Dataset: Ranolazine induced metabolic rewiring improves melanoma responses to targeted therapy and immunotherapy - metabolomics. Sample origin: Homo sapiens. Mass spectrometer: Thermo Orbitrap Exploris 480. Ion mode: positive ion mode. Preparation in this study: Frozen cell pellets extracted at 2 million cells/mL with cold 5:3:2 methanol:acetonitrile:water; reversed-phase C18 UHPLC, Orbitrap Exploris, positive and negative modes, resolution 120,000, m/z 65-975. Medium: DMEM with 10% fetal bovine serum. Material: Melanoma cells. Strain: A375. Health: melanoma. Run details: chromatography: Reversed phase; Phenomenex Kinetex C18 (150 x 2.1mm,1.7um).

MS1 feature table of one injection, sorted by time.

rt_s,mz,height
107,263.139,8.1e4
107,111.039,6.0e4
107,262.119,4.8e4
107,180.102,3.8e5
107,327.201,2.4e5
107,99.081,2.0e5
107,693.689,1.2e5
108,344.228,7.1e5
108,157.084,5.7e5
108,135.102,4.0e5
108,265.155,3.2e5
108,349.183,2.4e5
108,472.609,1.6e5
108,433.248,1.2e5
108,329.150,9.5e4
108,201.110,8.8e4
108,363.163,7.4e4
108,297.127,6.0e4
108,388.254,5.2e5
108,377.146,2.8e5
108,158.096,1.9e5
108,272.186,1.6e5
108,393.211,1.5e5
108,401.237,1.4e5
108,227.089,1.4e5
108,371.228,1.4e5
108,358.207,1.2e5
108,401.488,1.1e5
108,461.254,1.1e5
108,246.170,9.4e4
108,130.159,3.9e5
108,432.280,3.6e5
108,534.647,1.7e5
108,225.110,1.1e5
108,402.233,1.1e5
108,437.236,1.0e5
108,183.099,8.4e4
108,299.146,6.4e4
108,211.095,6.0e4
108,196.094,5.2e4
109,476.307,2.6e5
109,190.090,2.1e5
109,415.254,9.6e4
109,219.113,9.5e4
109,210.135,7.1e4
109,622.952,7.0e4
109,269.099,5.6e4
109,366.203,5.2e4
109,227.175,4.5e4
109,293.100,2.5e5
109,289.162,2.0e5
109,520.333,1.6e5
109,451.831,1.4e5
109,217.107,1.3e5
109,267.180,8.6e4
109,165.076,6.0e4
109,174.112,5.5e4
109,361.222,5.1e5
109,257.100,3.5e5
109,173.137,2.3e5
109,313.155,1.8e5
109,110.522,1.6e5
109,159.084,1.1e5
109,318.228,6.8e4
109,403.250,6.0e4
109,173.081,5.8e4
109,167.070,5.1e4
109,490.286,4.6e4
109,318.181,4.3e4
109,129.018,4.3e4
109,84.081,5.3e5
109,114.091,3.6e5
109,564.359,1.4e5
109,99.014,1.4e5
109,390.197,1.3e5
109,155.070,9.9e4
109,608.386,7.9e4
109,91.039,7.0e4
109,649.319,6.0e4
109,153.127,4.7e4
109,357.188,4.4e4
110,459.256,2.6e5
110,231.123,1.7e5
110,189.148,1.3e5
110,271.115,1.2e5
110,263.098,1.0e5
110,437.275,9.8e4
110,422.615,9.5e4
110,419.264,9.4e4
110,481.400,8.3e4
110,160.170,7.4e4
110,129.091,6.1e4
110,633.419,4.8e5
110,180.099,1.8e5
110,239.175,1.6e5
110,125.060,7.0e4
110,181.086,6.7e4
110,117.091,6.7e4
110,151.075,6.1e4
110,225.196,5.9e4
110,310.113,5.9e4
110,172.097,5.2e4
110,195.099,5.2e4
110,97.101,4.8e4
110,369.152,4.2e4
110,223.154,4.1e4
110,170.118,3.4e5
110,193.143,3.2e5
110,210.110,2.6e5
110,171.138,2.3e5
110,213.110,2.2e5
110,199.096,1.1e5
110,211.130,1.0e5
110,239.089,9.6e4
110,259.202,8.8e4
110,146.081,6.1e4
110,214.144,5.8e4
110,167.034,4.8e4
110,211.180,4.3e4
110,309.131,2.7e5
110,149.023,2.4e5
110,188.128,1.7e5
110,185.081,1.2e5
110,102.092,1.1e5
110,157.086,9.2e4
110,112.519,8.7e4
110,239.125,8.1e4
110,449.294,6.6e4
110,149.117,6.4e4
110,781.439,6.2e4
110,118.032,5.6e4
110,251.089,5.3e4
110,229.105,5.1e4
110,212.164,4.3e4
111,213.142,7.0e5
111,363.238,5.7e5
111,385.220,3.8e5
111,281.095,3.3e5
111,183.102,3.1e5
111,141.091,1.8e5
111,90.008,1.4e5
111,223.094,1.2e5
111,304.175,1.1e5
111,259.154,1.0e5
111,182.190,1.0e5
111,269.172,9.4e4
111,281.136,9.4e4
111,297.131,9.2e4
111,331.139,7.4e4
111,283.151,6.9e4
111,237.170,6.3e4
111,211.097,5.4e4
111,332.207,4.8e4
111,158.118,6.4e5
111,218.211,5.4e5
111,174.185,4.2e5
111,171.099,3.7e5
111,169.086,3.2e5
111,113.096,3.2e5
111,353.157,2.4e5
111,267.120,1.5e5
111,156.102,1.2e5
111,209.078,1.1e5
111,281.175,7.6e4
111,318.191,7.4e4
111,347.204,6.6e4
111,337.126,6.2e4
111,273.133,6.0e4
111,311.089,5.1e4
111,281.099,4.9e4
111,331.175,4.9e4
111,202.126,4.9e4
111,371.131,4.7e4
111,234.134,4.5e4
111,295.115,4.8e5
111,345.227,3.0e5
111,290.160,2.9e5
111,405.238,2.9e5
111,199.988,1.6e5
111,123.117,1.4e5
111,213.076,1.3e5
111,291.196,9.7e4
111,380.264,9.2e4
111,348.202,8.8e4
111,327.217,8.1e4
111,107.086,5.8e4
111,109.065,4.0e4
111,245.138,3.3e5
111,285.131,2.1e5
111,232.191,1.9e5
111,216.196,1.9e5
111,257.168,1.9e5
111,169.122,1.8e5
111,227.128,1.8e5
111,555.368,1.3e5
111,253.141,1.3e5
111,227.408,1.2e5
111,283.115,1.2e5
111,187.096,1.1e5
111,253.104,9.3e4
111,204.123,7.7e4
111,362.254,5.8e4
111,311.110,4.8e4
112,255.120,4.6e5
112,215.128,1.4e5
112,73.065,1.3e5
112,200.972,1.2e5
112,112.520,9.0e4
112,197.117,8.7e4
112,149.956,5.0e4
112,193.083,4.2e4
112,426.218,4.6e5
112,100.510,3.6e5
112,156.991,3.4e5
112,98.014,3.0e5
112,448.291,2.7e5
112,91.505,2.4e5
112,341.157,1.7e5
112,411.199,1.6e5
112,112.967,8.2e4
112,325.126,7.7e4
112,113.528,7.0e4
112,182.962,6.7e4
112,355.136,6.5e4
112,301.165,5.8e4
112,345.154,5.7e4
112,278.160,5.4e4
112,100.014,5.2e4
112,243.123,5.0e4
112,159.102,4.4e4
112,187.152,3.9e4
112,90.507,7.0e5
112,155.107,3.5e5
112,184.133,1.6e5
112,174.957,1.0e5
112,441.189,9.9e4
112,202.144,7.7e4
112,283.227,6.5e4
112,153.993,6.4e4
112,181.988,5.9e4
112,140.996,5.7e4
112,315.144,5.3e4
112,367.137,4.6e4
112,184.485,4.4e4
112,235.133,4.1e4
112,143.959,3.9e4
113,194.115,7.2e5
113,184.986,4.0e5
113,115.964,3.2e5
113,309.127,3.2e5
113,355.064,2.1e5
113,111.519,1.6e5
113,186.981,1.6e5
113,117.960,1.2e5
113,303.058,9.8e4
113,419.264,9.8e4
113,209.114,9.2e4
113,178.991,8.6e4
113,235.094,8.6e4
113,119.528,8.0e4
113,355.173,6.9e4
113,224.988,6.7e4
113,101.509,6.5e4
113,242.211,4.6e4
113,223.988,5.8e5
113,109.522,4.0e5
113,111.522,3.8e5
113,89.008,2.8e5
113,158.986,1.5e5
113,295.151,1.4e5
113,265.105,1.2e5
113,132.531,1.2e5
113,207.018,1.0e5
113,213.112,1.0e5
113,179.107,9.3e4
113,141.983,8.0e4
113,260.149,7.1e4
113,116.107,6.1e4
113,200.201,6.0e4
113,114.017,5.8e4
113,201.149,5.1e4
113,230.139,4.3e4
113,307.115,4.2e4
113,223.180,4.2e4
113,131.534,3.3e5
113,113.017,2.1e5
113,90.008,1.5e5
113,271.115,1.3e5
113,237.109,1.1e5
113,287.146,9.3e4
113,397.183,6.9e4
113,469.241,6.8e4
113,339.178,6.5e4
113,169.134,6.2e4
113,165.991,4.5e4
113,259.154,1.5e5
113,383.204,1.3e5
113,323.146,1.0e5
113,311.146,8.8e4
113,223.169,8.7e4
113,209.117,7.1e4
113,359.170,5.8e4
113,327.178,5.5e4
113,399.199,5.2e4
113,336.202,5.2e4
113,170.154,4.4e4
113,439.194,4.3e4
114,127.112,7.1e5
114,145.122,3.3e5
114,271.151,2.8e5
114,188.201,1.2e5
114,249.170,9.6e4
114,271.079,9.2e4
114,115.075,6.6e5
114,81.070,2.4e5
114,362.225,1.3e5
114,293.136,1.2e5
114,284.058,1.1e5
114,341.194,7.7e4
114,321.131,7.6e4
114,231.159,5.9e4
114,199.097,5.3e4
114,156.138,4.8e4
114,156.110,4.1e4
114,243.088,6.3e5
114,441.246,3.8e5
114,95.086,1.2e5
114,201.112,1.2e5
114,171.102,9.9e4
114,401.253,9.8e4
114,288.181,7.1e4
114,241.180,6.7e4
114,155.143,6.5e4
114,253.178,4.7e4
114,269.136,4.6e5
114,198.149,2.1e5
114,327.217,2.0e5
114,216.159,1.9e5
114,299.149,1.3e5
114,153.091,1.2e5
114,262.238,1.2e5
114,238.141,1.2e5
114,291.120,1.1e5
114,315.180,8.0e4
114,177.164,7.9e4
114,213.149,7.5e4
114,445.277,7.0e4
114,277.105,6.7e4
114,195.174,4.2e4
115,339.141,4.4e5
115,334.186,1.9e5
115,158.190,1.7e5
115,291.196,1.5e5
115,227.164,1.5e5
115,337.162,1.4e5
115,165.091,1.2e5
115,97.065,1.1e5
115,272.149,9.6e4
115,332.207,7.9e4
115,223.133,7.0e4
115,195.102,6.8e4
115,351.141,6.4e4
115,286.165,6.4e4
115,213.185,6.2e4
115,610.184,6.0e4
115,351.178,6.0e4
115,423.295,5.5e4
115,155.993,5.1e4
115,417.212,4.8e4
115,244.227,7.5e5
115,260.222,4.9e5
115,267.156,1.9e5
115,309.206,9.9e4
115,255.123,5.9e4
115,207.138,5.5e4
115,221.115,5.3e4
115,345.227,5.0e5
115,229.141,4.3e5
115,90.008,1.6e5
115,128.107,1.5e5
115,199.169,1.4e5
115,239.128,1.0e5
115,111.081,8.9e4
115,125.096,8.8e4
115,217.034,7.7e4
115,390.212,6.3e4
115,423.199,4.6e4
115,228.159,4.3e4
116,186.149,3.3e5
116,274.165,2.4e5
116,207.159,2.4e5
116,279.120,1.8e5
116,99.014,1.8e5
116,208.131,1.0e5
116,482.361,1.0e5
116,395.167,7.9e4
116,313.163,7.7e4
116,139.075,7.4e4
116,500.277,6.4e4
116,265.141,6.1e4
